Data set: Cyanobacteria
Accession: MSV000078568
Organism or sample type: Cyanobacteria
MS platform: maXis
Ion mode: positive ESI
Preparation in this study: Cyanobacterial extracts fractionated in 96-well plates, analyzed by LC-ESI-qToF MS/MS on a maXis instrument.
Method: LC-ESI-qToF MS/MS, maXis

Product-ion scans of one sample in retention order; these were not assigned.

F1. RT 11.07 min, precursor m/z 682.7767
447.385 -> I=10000
446.385 -> I=9331
352.899 -> I=8563
226.952 -> I=7889
679.480 -> I=7021
474.374 -> I=6637
158.961 -> I=6252
679.558 -> I=5963
613.136 -> I=5579
680.620 -> I=5100
168.953 -> I=5000
269.953 -> I=5000
534.073 -> I=5000
654.518 -> I=4810

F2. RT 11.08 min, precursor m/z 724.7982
685.438 -> I=10000
686.440 -> I=3928
687.442 -> I=2566
236.149 -> I=1115
252.872 -> I=967
722.496 -> I=942
722.576 -> I=917
460.361 -> I=843
216.948 -> I=756
226.953 -> I=756
320.865 -> I=743
237.160 -> I=731
441.348 -> I=719
721.582 -> I=706

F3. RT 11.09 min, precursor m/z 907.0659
226.950 -> I=10000
362.922 -> I=4990
158.964 -> I=3125
634.879 -> I=3125
838.846 -> I=2544
702.863 -> I=2330
566.891 -> I=1980
227.952 -> I=1942
430.911 -> I=1670
770.852 -> I=1670
294.937 -> I=1534
522.598 -> I=1378
498.907 -> I=1262
456.316 -> I=1223

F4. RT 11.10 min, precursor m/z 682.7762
446.388 -> I=10000
654.503 -> I=7744
226.952 -> I=6128
680.608 -> I=5845
399.296 -> I=4436
430.923 -> I=4014
243.936 -> I=3733
455.335 -> I=3662
551.324 -> I=3591
603.405 -> I=3311
602.437 -> I=3240
557.302 -> I=3169
376.036 -> I=3027
439.506 -> I=3027

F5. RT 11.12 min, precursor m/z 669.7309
226.950 -> I=10000
446.382 -> I=9137
387.301 -> I=8733
388.300 -> I=7992
158.962 -> I=7473
362.925 -> I=6263
432.365 -> I=5286
312.301 -> I=4366
667.397 -> I=4252
640.935 -> I=4195
474.421 -> I=3851
600.880 -> I=3620
225.930 -> I=3160
613.155 -> I=3160

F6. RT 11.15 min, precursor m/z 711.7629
430.907 -> I=10000
709.468 -> I=9880
643.542 -> I=9085
709.619 -> I=9085
708.615 -> I=8972
446.378 -> I=8860
680.526 -> I=8522
136.035 -> I=8410
405.706 -> I=7044
439.198 -> I=6249
379.737 -> I=6133
385.091 -> I=5795
431.368 -> I=5795
439.873 -> I=5795

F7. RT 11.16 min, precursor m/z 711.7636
709.609 -> I=10000
644.536 -> I=8656
226.948 -> I=8175
442.872 -> I=7788
472.360 -> I=7212
495.269 -> I=7212
709.520 -> I=7113
447.379 -> I=6344
460.402 -> I=6344
680.514 -> I=6056
440.232 -> I=5578
137.046 -> I=5384
422.877 -> I=5384
551.323 -> I=5384

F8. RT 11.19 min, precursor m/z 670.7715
446.383 -> I=10000
387.295 -> I=7011
226.950 -> I=5433
311.292 -> I=4687
447.384 -> I=4564
388.297 -> I=3650
401.307 -> I=3527
362.927 -> I=3318
283.265 -> I=2904
169.051 -> I=2406
236.192 -> I=2282
391.332 -> I=2075
184.882 -> I=1949
235.123 -> I=1949

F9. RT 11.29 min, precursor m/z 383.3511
342.221 -> I=10000
344.219 -> I=6572
343.224 -> I=4197
217.104 -> I=1138
300.173 -> I=1100
317.203 -> I=1087
315.206 -> I=1062
175.055 -> I=1024
345.219 -> I=961
343.127 -> I=923
381.235 -> I=784
147.030 -> I=746
231.115 -> I=746
204.059 -> I=645

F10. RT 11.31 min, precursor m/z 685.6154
683.433 -> I=10000
226.951 -> I=7954
682.599 -> I=6886
362.927 -> I=3507
683.596 -> I=3281
446.385 -> I=3183
122.062 -> I=2273
654.515 -> I=1851
319.232 -> I=1754
158.964 -> I=1688
443.239 -> I=1688
683.713 -> I=1624
456.282 -> I=1591
512.256 -> I=1559

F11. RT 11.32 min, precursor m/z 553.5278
497.278 -> I=10000
498.279 -> I=6011
508.542 -> I=2898
551.632 -> I=2817
441.215 -> I=2411
550.625 -> I=2264
442.219 -> I=1531
492.549 -> I=1466
551.442 -> I=1368
551.350 -> I=1254
509.549 -> I=1221
551.299 -> I=1172
499.284 -> I=1157
551.575 -> I=1075

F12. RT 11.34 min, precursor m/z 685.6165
682.600 -> I=10000
683.427 -> I=6277
654.503 -> I=4559
683.601 -> I=4225
136.035 -> I=4101
430.906 -> I=3473
226.952 -> I=3262
546.820 -> I=3055
307.707 -> I=2971
655.506 -> I=2844
379.915 -> I=2637
446.394 -> I=2468
643.248 -> I=2385
265.901 -> I=2259

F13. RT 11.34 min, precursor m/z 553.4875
497.279 -> I=10000
498.281 -> I=4133
441.213 -> I=2915
551.634 -> I=1379
550.627 -> I=1331
499.284 -> I=1150
508.543 -> I=808
442.214 -> I=740
498.470 -> I=441
551.354 -> I=404
492.557 -> I=385
393.918 -> I=379
551.819 -> I=379
550.593 -> I=367

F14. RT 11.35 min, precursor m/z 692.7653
460.398 -> I=10000
648.568 -> I=8022
690.521 -> I=7715
226.948 -> I=7471
605.499 -> I=6665
309.287 -> I=5249
647.564 -> I=4136
354.802 -> I=3518
156.087 -> I=3333
370.013 -> I=3271
689.687 -> I=3271
173.074 -> I=3086
125.023 -> I=3025
159.120 -> I=2964

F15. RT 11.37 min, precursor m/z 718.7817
715.558 -> I=10000
716.562 -> I=6860
445.302 -> I=3430
631.527 -> I=2542
226.950 -> I=2023
651.871 -> I=1278
632.521 -> I=1116
634.515 -> I=1100
515.769 -> I=1003
379.911 -> I=971
430.910 -> I=955
446.308 -> I=955
645.567 -> I=955
362.926 -> I=939

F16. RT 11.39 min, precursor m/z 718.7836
715.560 -> I=10000
716.559 -> I=6440
445.304 -> I=2798
631.525 -> I=1716
226.953 -> I=1307
632.531 -> I=1157
446.306 -> I=1149
362.924 -> I=1096
644.562 -> I=1088
686.532 -> I=816
716.810 -> I=688
430.905 -> I=627
648.414 -> I=537
296.945 -> I=522

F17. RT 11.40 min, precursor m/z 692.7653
460.397 -> I=10000
226.950 -> I=4712
605.518 -> I=4343
690.526 -> I=3730
446.383 -> I=3074
357.148 -> I=2788
488.867 -> I=2664
498.905 -> I=2583
486.430 -> I=2377
689.450 -> I=2377
312.297 -> I=2295
558.853 -> I=2255
618.541 -> I=2255
690.570 -> I=2172

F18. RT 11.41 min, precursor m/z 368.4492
282.316 -> I=10000
326.343 -> I=6994
327.344 -> I=4201
308.328 -> I=2707
327.229 -> I=2430
309.345 -> I=1812
283.316 -> I=1493
312.322 -> I=1493
129.993 -> I=1215
185.881 -> I=1109
350.249 -> I=1087
323.912 -> I=981
240.946 -> I=938
71.936 -> I=917

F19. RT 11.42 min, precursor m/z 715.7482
445.304 -> I=10000
712.583 -> I=3619
446.305 -> I=3578
713.581 -> I=3401
226.955 -> I=3155
631.529 -> I=2745
644.560 -> I=1339
632.531 -> I=1202
711.575 -> I=1107
320.870 -> I=1066
447.899 -> I=943
629.519 -> I=874
686.519 -> I=874
633.523 -> I=833

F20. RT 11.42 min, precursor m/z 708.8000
460.401 -> I=10000
226.951 -> I=9050
644.535 -> I=8477
495.263 -> I=7811
158.960 -> I=7713
473.402 -> I=7238
706.481 -> I=6572
439.204 -> I=6288
705.499 -> I=5811
446.383 -> I=5715
663.456 -> I=5715
551.328 -> I=5428
146.125 -> I=5333
198.984 -> I=5145

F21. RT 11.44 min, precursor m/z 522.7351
270.316 -> I=10000
520.583 -> I=7150
320.863 -> I=5772
271.316 -> I=4689

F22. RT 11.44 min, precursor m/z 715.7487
445.305 -> I=10000
631.531 -> I=4547
446.306 -> I=3107
644.553 -> I=2188
712.563 -> I=1892
713.570 -> I=1480
632.529 -> I=1205
713.613 -> I=1142
226.948 -> I=1067
323.254 -> I=983
420.214 -> I=951
648.430 -> I=919
447.316 -> I=835
645.558 -> I=835

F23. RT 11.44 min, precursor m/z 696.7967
460.398 -> I=10000
461.402 -> I=4024
446.381 -> I=2125
144.100 -> I=1297
458.379 -> I=1236
226.947 -> I=1205
462.402 -> I=930
162.112 -> I=879
187.106 -> I=828
312.290 -> I=777
447.386 -> I=746
462.440 -> I=593
666.217 -> I=582
694.603 -> I=572

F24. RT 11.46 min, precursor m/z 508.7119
505.336 -> I=10000
254.283 -> I=9865
284.296 -> I=9595
473.774 -> I=9595
256.291 -> I=8514
257.303 -> I=7838
256.266 -> I=7027
266.002 -> I=6892
290.796 -> I=6892
270.310 -> I=6757
298.294 -> I=6757
475.808 -> I=6622
243.119 -> I=6216
300.988 -> I=6216

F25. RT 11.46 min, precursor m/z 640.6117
226.951 -> I=10000
373.281 -> I=5835
200.965 -> I=5381
163.052 -> I=4623
303.243 -> I=4623
296.335 -> I=3485
372.156 -> I=3409
413.252 -> I=3409
228.964 -> I=3333
435.926 -> I=3333
510.537 -> I=3333
570.465 -> I=3182
597.510 -> I=3182
638.609 -> I=3182

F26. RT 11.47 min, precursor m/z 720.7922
718.593 -> I=10000
631.525 -> I=6333
632.530 -> I=3557
717.564 -> I=2959
644.555 -> I=2432
446.308 -> I=2251
718.819 -> I=2051
500.399 -> I=1688
226.954 -> I=1652
242.921 -> I=1470
158.961 -> I=1434
323.253 -> I=1361
686.543 -> I=1289
687.543 -> I=1216

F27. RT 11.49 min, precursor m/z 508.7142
256.263 -> I=10000
226.950 -> I=4827
270.315 -> I=4533
179.043 -> I=4419
469.332 -> I=4011
506.559 -> I=3779
506.374 -> I=3430
371.163 -> I=3199
506.512 -> I=3024
146.122 -> I=2906
400.322 -> I=2790
242.279 -> I=2732
441.184 -> I=2732
187.185 -> I=2616

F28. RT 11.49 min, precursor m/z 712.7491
445.302 -> I=10000
446.309 -> I=3420
226.959 -> I=2241
459.315 -> I=1365
709.612 -> I=1293
710.503 -> I=1207
497.264 -> I=1164
460.323 -> I=1035
644.567 -> I=1006
643.544 -> I=948
351.143 -> I=891
645.545 -> I=876
460.390 -> I=862
474.379 -> I=848

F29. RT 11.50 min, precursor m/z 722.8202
685.433 -> I=10000
719.596 -> I=5190
686.438 -> I=3430
632.526 -> I=2935
720.592 -> I=2935
460.367 -> I=2280
719.825 -> I=2257
472.393 -> I=2122
718.601 -> I=2122
718.817 -> I=1941
226.958 -> I=1783
487.426 -> I=1738
430.913 -> I=1512
633.534 -> I=1467

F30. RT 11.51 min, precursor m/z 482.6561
480.513 -> I=10000
480.543 -> I=6837
254.283 -> I=4610
441.298 -> I=4171
464.512 -> I=3010
227.251 -> I=2886
465.523 -> I=2353
255.286 -> I=2289
226.951 -> I=1944
158.957 -> I=1819
362.929 -> I=1725
406.716 -> I=1663
116.046 -> I=1568
169.193 -> I=1537
